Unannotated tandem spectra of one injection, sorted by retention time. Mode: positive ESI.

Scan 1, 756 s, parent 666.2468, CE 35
413.9656 85
427.9005 178
443.1366 71
484.3688 62
496.3239 74
498.4138 77
516.7715 366
518.1024 79
561.0634 105
567.2059 77
611.5030 75
615.0147 116
630.6274 81
644.0200 65
648.1344 305
648.8688 999
650.2479 101
651.2225 213

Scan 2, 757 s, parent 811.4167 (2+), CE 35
666.1177 164
679.8163 365
680.4814 423
722.6571 207
736.3055 807
737.0421 999
737.9567 58
788.0677 273
788.9880 86
793.1818 74
794.0512 71
801.7144 100
994.4686 77
1065.5637 108
1164.5354 263
1165.4968 134
1221.5347 86
1222.5983 63

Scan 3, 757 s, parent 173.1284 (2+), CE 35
59.1760 47
114.8873 38
117.1014 62
126.9919 141
130.0857 55
131.2537 186
131.9991 780
143.0720 65
145.1025 146
149.8401 41
152.3598 999
153.1144 117
155.0125 298
156.1200 34
160.8264 107
161.5204 115
164.0530 57
181.9214 46

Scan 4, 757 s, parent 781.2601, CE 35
231.1059 154
271.3198 146
306.9730 538
324.9086 999
364.8677 285
405.2259 329
441.1473 240
457.1723 947
458.6923 212
538.1465 422
606.1751 516
646.6326 370
648.9531 266
697.5092 532
698.3403 347
714.9827 523
740.1434 343
763.3726 209

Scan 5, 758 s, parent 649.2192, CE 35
303.3214 456
337.3176 526
381.2368 385
412.9143 473
447.2366 455
458.9734 443
469.2607 455
484.0848 966
501.1296 329
557.6473 999
559.2932 545
603.0377 499
603.6472 726
604.8862 369
618.3670 495
621.0672 311
631.2667 382
637.2934 639

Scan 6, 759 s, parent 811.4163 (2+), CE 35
665.7901 78
666.4711 79
680.0926 430
681.0674 66
722.6734 147
727.6566 55
736.5803 999
737.5952 155
788.1321 171
788.8878 47
793.2294 96
794.0702 38
801.7540 53
1065.5135 60
1066.4761 44
1164.5818 173
1165.5270 96
1221.6031 47

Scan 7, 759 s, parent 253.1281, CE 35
145.1511 536
163.0110 999
183.1557 58
187.0504 58
197.1057 59
198.9071 137
207.2381 202
211.9823 929
217.0839 299
221.0200 50
222.7737 167
225.0789 347
226.1111 62
234.9956 617
236.0587 141
236.9571 556
241.1957 91
245.2639 98

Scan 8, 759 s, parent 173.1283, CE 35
77.0533 27
97.0593 32
98.9596 51
117.1275 44
127.1253 146
129.1529 29
130.1651 57
131.1734 242
132.0776 999
143.0745 122
145.0566 172
150.0260 59
153.1554 359
155.0070 410
156.1346 54
161.1715 225
162.0309 89
163.8861 91

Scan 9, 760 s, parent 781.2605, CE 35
255.1841 388
289.2587 999
326.6537 343
364.9902 745
457.0479 883
493.2010 572
537.3719 430
590.0495 386
608.2538 360
638.5218 510
648.8398 200
649.7404 377
652.4109 599
672.5982 332
675.3168 530
698.5797 829
708.4805 426
736.7548 366

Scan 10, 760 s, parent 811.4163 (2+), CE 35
666.0896 121
679.8127 288
680.5392 294
722.6334 128
736.5787 999
737.4671 156
788.1387 187
789.0502 32
793.2672 77
794.0433 39
801.7352 66
994.4066 34
1065.5123 65
1066.5391 37
1164.5852 168
1165.5979 92
1221.4967 54
1222.5540 37

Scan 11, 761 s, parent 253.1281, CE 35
127.1122 148
136.1367 185
137.1663 192
145.0240 417
150.9145 37
157.1344 28
162.9926 999
169.1406 131
199.0600 258
207.1535 108
208.1974 138
212.0457 72
217.0636 202
225.1006 43
235.1603 170
236.0848 28
236.9551 81
244.0246 38

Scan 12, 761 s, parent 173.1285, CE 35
85.0946 28
89.0352 18
99.1189 44
109.1142 15
114.9394 39
117.1049 62
127.0397 203
129.0452 54
130.1309 70
132.0364 999
143.0165 115
145.0393 212
149.8915 56
153.0912 246
154.9923 502
156.0744 87
162.0678 25
164.1621 33

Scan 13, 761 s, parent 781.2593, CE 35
229.8138 325
325.0918 410
403.9620 264
516.5722 713
529.1929 632
584.6310 552
596.6536 381
616.9941 362
631.9335 228
650.0231 567
673.4908 999
683.5959 246
690.9249 640
697.3709 600
734.8621 510
736.9661 359
762.7615 237
764.5097 431

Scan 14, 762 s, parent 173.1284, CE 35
58.9093 78
77.0690 20
85.0976 33
97.1303 26
99.1284 92
117.1602 76
127.0635 198
129.0547 61
132.0340 999
142.8969 101
145.0294 214
150.0706 60
153.1972 205
155.0213 571
156.1166 52
159.1741 24
162.0312 113
163.9320 124

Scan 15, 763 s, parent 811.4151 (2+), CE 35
665.8027 55
666.5285 67
680.0754 445
681.0352 91
722.3909 64
723.1895 94
727.7128 45
736.6097 999
737.5750 123
788.1207 182
793.6089 42
801.7098 51
1065.4698 66
1066.4321 38
1164.5613 151
1165.5386 79
1221.5663 56
1222.5946 46

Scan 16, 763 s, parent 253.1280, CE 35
85.0174 73
90.9548 129
127.0483 136
133.1391 53
136.0713 71
137.1748 98
145.0530 333
156.9981 64
162.9110 999
169.0912 130
197.0566 44
199.0644 201
207.0845 141
208.1888 107
217.0453 274
225.1427 72
235.0452 185
236.9222 68

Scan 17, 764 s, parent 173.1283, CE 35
85.1016 15
91.9416 16
98.9257 64
113.1467 18
117.1010 95
127.0129 174
129.0883 80
130.1283 50
132.0497 999
141.0082 41
143.0132 90
145.0134 139
150.0977 31
153.1346 164
155.0894 404
156.0982 55
161.1114 265
162.0178 40

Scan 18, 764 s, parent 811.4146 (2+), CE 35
665.8344 88
666.5637 54
680.0800 528
681.0122 108
722.6083 151
728.0604 50
736.5699 999
737.5546 183
788.1229 195
789.0578 43
793.5639 77
994.3854 40
1065.4479 76
1066.4775 49
1164.4714 161
1165.4960 88
1221.5183 64
1222.5641 37

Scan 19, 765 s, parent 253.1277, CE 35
85.0636 122
127.1703 111
136.0661 116
137.1404 120
144.9720 354
151.1341 69
162.9821 999
169.0412 112
197.2038 79
198.9687 183
207.0898 133
208.1187 141
211.0190 119
212.0818 83
217.1250 237
235.0311 438
236.0455 105
236.9410 188

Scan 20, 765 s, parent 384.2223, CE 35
132.0770 999
252.0135 16
253.0104 43
255.1326 17
263.1886 30
264.1494 27
337.9773 10
348.2919 14
365.1589 32
366.1134 81

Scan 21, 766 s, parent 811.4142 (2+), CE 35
665.8100 115
666.5309 85
680.0580 711
680.9797 153
722.6445 259
727.7933 63
736.3045 766
737.1086 999
788.1150 316
789.0889 116
793.2477 86
794.0095 78
801.7385 110
994.5447 58
1065.4076 104
1164.5266 262
1165.5736 154
1221.5884 113

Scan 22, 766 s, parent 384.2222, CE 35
132.1102 999
251.9450 12
253.0899 49
255.1012 21
263.1766 16
264.2215 16
348.0722 10
365.1000 25
366.0937 56

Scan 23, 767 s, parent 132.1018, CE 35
86.0869 999

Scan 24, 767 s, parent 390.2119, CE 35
121.0729 575
138.0355 999
259.0988 11
298.0488 26
299.1643 11
300.2224 16
372.2477 14

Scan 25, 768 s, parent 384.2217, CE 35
132.1766 999
252.0338 13
253.1166 40
255.0430 15
263.0820 19
264.1952 19
365.1315 16
366.1771 57

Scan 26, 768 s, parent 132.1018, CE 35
86.1063 999

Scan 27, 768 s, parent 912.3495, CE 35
284.8927 548
306.8167 724
325.1072 695
327.0674 342
364.7648 906
365.8896 379
416.8134 295
441.1365 403
456.9749 465
458.8004 908
496.8574 236
516.7368 688
631.1146 251
648.7326 999
743.3990 217
760.3061 527
780.4488 310
781.1991 224

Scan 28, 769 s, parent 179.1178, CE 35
73.0266 547
88.1154 56
89.0310 132
95.0565 102
99.0466 96
105.0866 28
109.1354 51
116.1283 88
117.1151 28
133.0834 290
135.0440 80
137.0199 456
138.0076 177
143.1162 51
147.1119 999
151.0219 151
161.0352 818
162.0141 67

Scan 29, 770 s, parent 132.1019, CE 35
86.1142 999

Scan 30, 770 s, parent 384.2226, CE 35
132.1263 999
252.8281 52
255.0917 41
263.1109 14
264.1861 40
348.1418 14
365.1844 11
366.0970 64
367.0839 11

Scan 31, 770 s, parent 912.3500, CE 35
284.7412 433
306.8499 247
309.1752 283
323.1745 144
325.0015 583
364.2590 162
364.9507 639
365.9061 178
416.9391 343
456.9152 390
474.9706 173
516.6948 392
628.7176 249
629.9504 145
648.3088 999
648.9543 383
762.8686 150
780.7548 561

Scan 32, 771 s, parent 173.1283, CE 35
85.0532 69
95.0689 24
97.0938 25
109.1071 25
114.0927 29
115.1493 43
117.1467 94
126.9856 145
131.1714 212
132.0783 999
142.9863 113
145.1001 241
149.9581 33
153.1393 245
154.9749 382
156.0962 60
160.8208 77
163.9262 103

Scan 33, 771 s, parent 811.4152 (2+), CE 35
666.1413 124
680.1064 502
681.0843 71
722.6479 122
736.6102 999
737.5814 159
787.8824 120
788.6908 89
793.1212 79
794.0858 53
801.7957 64
994.4357 33
1065.5266 72
1066.4592 44
1164.5048 157
1165.5386 100
1221.4866 48
1222.5146 50

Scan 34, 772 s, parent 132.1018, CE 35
86.1941 999

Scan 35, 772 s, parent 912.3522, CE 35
265.0675 116
284.9237 141
306.2606 115
307.0626 137
326.8633 146
364.6911 601
417.0721 145
440.9705 119
456.7216 115
458.6820 418
481.0839 105
516.6307 164
648.8121 999
719.8920 106
762.1724 149
763.2894 146
764.1096 106
895.7811 217

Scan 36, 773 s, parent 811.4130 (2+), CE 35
665.7799 65
666.5604 69
679.8000 236
680.4086 231
681.1072 81
722.6721 162
727.9614 55
736.5956 999
737.5583 151
788.1011 183
793.1910 56
794.0170 54
801.7379 63
1065.4456 64
1164.5413 157
1165.5875 82
1221.6233 59
1222.5563 44

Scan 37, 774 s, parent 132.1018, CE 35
86.0959 999

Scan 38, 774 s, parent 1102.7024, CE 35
339.2712 110
485.4193 180
486.1860 129
504.2195 72
514.2462 63
607.2380 74
608.2563 101
633.2592 63
647.3096 281
648.2724 261
665.2941 582
666.2863 999
745.7047 46
892.3994 74
893.4540 60
971.7230 49
1044.3710 261
1084.5482 459

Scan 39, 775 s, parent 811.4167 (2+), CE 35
666.0595 122
680.0967 510
681.1795 70
722.6177 128
736.5768 999
737.4777 208
788.0103 208
788.8586 54
793.1386 71
794.1841 50
801.6725 52
994.4684 43
1065.5217 63
1066.5383 46
1164.5682 178
1165.5873 91
1166.4958 47
1221.5571 61

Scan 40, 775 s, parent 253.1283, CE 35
129.1246 86
133.1545 54
145.1073 384
151.0676 80
163.0072 999
169.0012 113
197.1495 50
199.1439 219
207.1803 305
208.1652 171
208.9559 99
212.0036 210
216.9311 210
224.2174 50
225.0927 155
235.2449 233
236.9251 540
244.9114 43

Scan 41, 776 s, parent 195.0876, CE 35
89.1143 24
133.1683 30
138.0802 999
154.1062 20
177.1034 64
186.0554 11

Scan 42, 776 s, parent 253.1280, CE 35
85.1217 61
90.9910 144
126.9478 93
144.9938 340
151.0323 13
157.0873 65
163.0315 999
169.0629 87
197.1442 14
199.0621 252
207.1568 76
208.1918 52
211.9890 16
217.1821 166
223.0724 13
235.0882 97
237.0358 31

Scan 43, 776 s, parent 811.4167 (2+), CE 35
665.7797 119
666.5702 113
679.7868 466
680.5444 509
722.6185 208
728.0505 73
736.3045 954
737.0306 999
738.0511 82
787.7983 155
788.6036 209
793.2283 106
802.0411 71
1065.5034 103
1164.5122 274
1165.5312 165
1221.6060 123
1222.5879 76

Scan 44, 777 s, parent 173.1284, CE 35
59.0816 27
77.0109 12
85.0492 24
98.9809 35
113.0248 17
117.0426 40
127.0692 136
129.0592 35
132.0350 999
141.0141 32
143.0191 121
145.0113 150
153.1121 89
155.0687 364
156.1487 46
160.8270 95
162.1803 16
164.2008 42

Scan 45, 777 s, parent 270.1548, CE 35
116.1103 29
147.0395 11
155.0124 458
203.8085 15
229.1818 17
242.0731 27
251.8098 60
252.9361 999
261.2242 47

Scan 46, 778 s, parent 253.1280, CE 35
90.8911 129
96.9920 36
127.0190 104
133.1673 14
145.0694 376
157.0946 41
163.0160 999
165.1582 12
169.1040 85
197.2419 13
199.0572 254
207.1684 66
212.0335 11
217.1542 158
234.8939 87
243.9755 12

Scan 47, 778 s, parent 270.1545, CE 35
116.0344 42
127.1674 76
155.0587 340
227.1048 11
228.9254 15
242.0071 29
251.1489 11
252.9389 999
253.8744 17
254.9173 11
261.1100 35

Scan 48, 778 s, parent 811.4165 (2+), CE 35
666.1434 128
679.7836 267
680.4973 304
722.6713 136
736.5919 999
737.3749 152
738.0280 44
788.0914 220
792.7263 34
793.3432 57
802.0169 53
994.4167 39
1065.4967 77
1066.4973 43
1164.5155 154
1165.6062 100
1221.6322 62
1222.6418 48

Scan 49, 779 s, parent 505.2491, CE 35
206.0649 59
245.1613 408
252.9683 999
283.2029 95
343.0446 123
353.1726 92
370.9230 142
378.2275 91
389.2081 152
390.1552 85
414.9230 393
439.3471 80
459.0412 152
460.8934 74
487.1206 432
488.9334 69
493.9218 82
497.7237 66

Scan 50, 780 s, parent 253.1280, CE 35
90.9084 110
127.0795 133
133.0408 21
136.0713 23
145.0794 409
157.1104 45
163.0405 999
169.0816 93
197.1969 12
199.0022 258
207.1319 69
208.1526 29
217.0266 203
225.1212 13
230.0494 12
234.9928 127
236.0302 26
237.1159 18

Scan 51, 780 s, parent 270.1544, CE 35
116.0380 39
127.0783 83
155.0014 326
173.1561 10
224.1806 19
225.7545 22
228.1779 11
229.1711 15
241.9328 13
252.9134 999
254.9078 18
261.0970 50

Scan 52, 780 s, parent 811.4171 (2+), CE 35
666.0801 105
680.0936 497
680.9710 106
722.3128 53
723.0526 102
727.6218 47
736.5826 999
737.4671 186
787.8922 102
788.6264 123
793.2049 78
794.0123 44
801.7321 60
1065.4728 78
1164.5156 152
1165.5642 93
1221.5205 69
1222.5519 58

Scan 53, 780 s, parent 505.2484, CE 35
245.1034 999
252.9827 903
261.0845 300
305.0038 189
306.9252 210
325.0480 201
353.0344 354
357.6930 207
371.1255 204
409.2091 295
415.1657 474
438.1109 382
441.3093 200
446.9790 214
470.1709 205
482.7586 240
487.2108 582
488.1169 351

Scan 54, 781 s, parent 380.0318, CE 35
310.1435 38
311.8625 999

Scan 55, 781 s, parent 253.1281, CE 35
85.0416 88
90.9892 118
127.1032 91
136.0981 313
145.0479 354
162.8657 999
169.2067 86
199.0962 162
207.2192 106
208.1911 145
212.0909 89
217.0251 209
235.1300 270
236.1807 101
236.9349 143
238.0683 50
243.9056 60
244.7416 57

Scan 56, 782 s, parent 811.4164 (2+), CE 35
666.0954 120
680.1090 517
681.0797 85
722.6649 134
727.7562 35
736.6136 999
737.5119 219
788.1895 175
793.1675 63
794.2175 37
801.7078 65
994.4686 50
1065.5247 83
1066.5278 42
1164.5293 161
1165.5537 103
1221.5339 74
1222.6213 46

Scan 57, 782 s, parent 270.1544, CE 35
116.1431 55
155.0788 999
181.9845 37
204.1806 26
206.0957 35
213.2150 26
224.1343 116
225.2139 26
226.1550 74
229.0734 67
242.0329 131
243.0966 21
247.2297 22
252.1172 260
253.0114 226
254.0510 23
254.9785 46
261.0469 28

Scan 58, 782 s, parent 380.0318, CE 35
311.9088 999

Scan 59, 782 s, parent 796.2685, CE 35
255.2931 197
307.0389 397
308.1244 277
453.3656 344
465.0425 248
479.4713 191
574.5395 207
586.5909 241
593.3851 228
608.4529 207
629.5555 211
664.7646 214
731.0666 200
744.6102 186
758.0740 253
759.9682 999
760.9518 191
768.3243 352

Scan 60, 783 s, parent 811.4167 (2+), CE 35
666.0773 126
679.8206 267
680.5858 343
722.6340 144
727.9129 37
736.5706 999
737.5069 190
787.8594 95
788.6865 120
793.2446 98
794.1459 53
801.6729 72
994.4118 53
1065.5090 70
1164.5408 160
1165.5863 95
1221.5894 75
1222.5715 47

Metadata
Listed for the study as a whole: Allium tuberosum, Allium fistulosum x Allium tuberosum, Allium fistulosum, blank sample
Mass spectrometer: LTQ-FT (Thermo Fisher Scientific)
Run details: organism: Allium fistulosum x Allium tuberosum; cultivar: Nakamidori; tissue: leaf
Project: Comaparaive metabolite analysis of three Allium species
